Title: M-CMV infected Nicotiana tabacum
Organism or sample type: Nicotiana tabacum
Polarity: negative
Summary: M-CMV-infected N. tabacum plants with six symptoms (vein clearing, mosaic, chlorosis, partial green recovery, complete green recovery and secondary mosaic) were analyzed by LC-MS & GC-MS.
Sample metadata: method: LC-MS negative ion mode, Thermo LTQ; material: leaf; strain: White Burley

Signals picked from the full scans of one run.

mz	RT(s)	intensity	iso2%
190.9	33	4.5e5	2
173.0	33	2.2e4	-
95.2	33	1.4e4	-
266.1	35	2.3e4	-
132.9	36	4.9e6	-
194.8	36	2.1e5	7
230.9	36	1.3e5	-
266.8	36	1.1e5	-
115.1	36	7.0e4	-
103.1	36	3.3e4	-
117.2	36	3.0e4	-
292.7	36	9.3e3	-
275.0	36	9.1e4	10
274.0	36	2.5e4	-
144.9	36	2.2e4	-
288.9	36	2.0e4	-
357.0	36	8.0e3	-
259.0	36	6.6e3	-
207.0	36	4.4e3	-
351.1	37	4.8e3	-
146.0	37	1.9e5	-
192.0	37	2.7e4	-
343.0	37	1.4e4	-
333.1	37	1.3e4	25
244.0	37	1.1e4	-
193.0	37	1.0e4	-
307.0	37	9.7e3	-
268.9	37	5.8e3	-
302.1	37	4.7e3	-
347.0	37	4.6e3	-
387.0	37	4.5e3	-
97.0	37	2.8e5	-
134.9	37	1.6e5	5
99.0	37	8.5e4	-
209.0	37	7.1e4	-
105.0	37	4.2e4	-
81.0	37	3.3e4	-
254.0	37	1.1e4	-
83.0	37	9.9e3	-
201.1	37	9.1e3	-
253.0	37	7.7e3	-
171.0	37	6.5e3	-
229.0	37	6.1e3	-
291.0	37	5.2e3	-
175.0	37	5.0e3	-
119.0	37	4.9e3	-
211.0	38	8.5e3	-
197.9	38	7.5e3	-
120.0	38	7.4e3	-
168.0	38	7.3e3	-
220.0	38	4.5e3	-
124.9	38	1.8e5	1
210.0	38	3.0e4	-
137.9	38	1.3e4	-
108.0	38	1.3e4	-
236.9	38	1.1e4	-
212.0	38	8.6e3	-
235.9	38	8.2e3	-
336.8	38	6.1e3	-
234.9	38	5.9e3	-
238.9	38	5.5e3	-
221.0	38	4.9e3	-
131.0	39	3.3e4	-
147.0	39	2.3e4	-
464.9	39	1.4e4	-
337.8	39	7.2e3	-
226.0	39	5.8e3	-
463.8	39	4.9e3	-
438.7	39	4.9e3	-
335.9	39	4.5e3	-
162.9	39	2.7e5	12
162.0	39	1.1e5	-
263.9	39	4.9e4	-
262.8	39	4.4e4	-
261.9	39	2.2e4	-
364.8	39	2.0e4	-
261.1	39	1.8e4	-
465.7	39	1.7e4	-
363.7	39	1.7e4	-
400.6	39	1.3e4	-
566.6	39	1.2e4	-
565.6	39	9.9e3	-
361.8	39	9.5e3	-
501.6	39	9.1e3	-
502.8	39	8.6e3	-
602.6	39	6.9e3	-
467.8	39	6.9e3	-
667.7	39	6.6e3	-
399.7	39	6.4e3	-
504.8	39	5.7e3	-
130.0	39	5.6e3	-
568.6	39	5.6e3	-
500.6	39	5.5e3	-
603.7	39	5.4e3	-
703.6	39	4.8e3	-
768.7	39	4.5e3	-
124.0	39	2.5e5	-
260.9	39	1.9e4	-
360.8	39	1.0e4	-
246.0	39	5.8e3	-
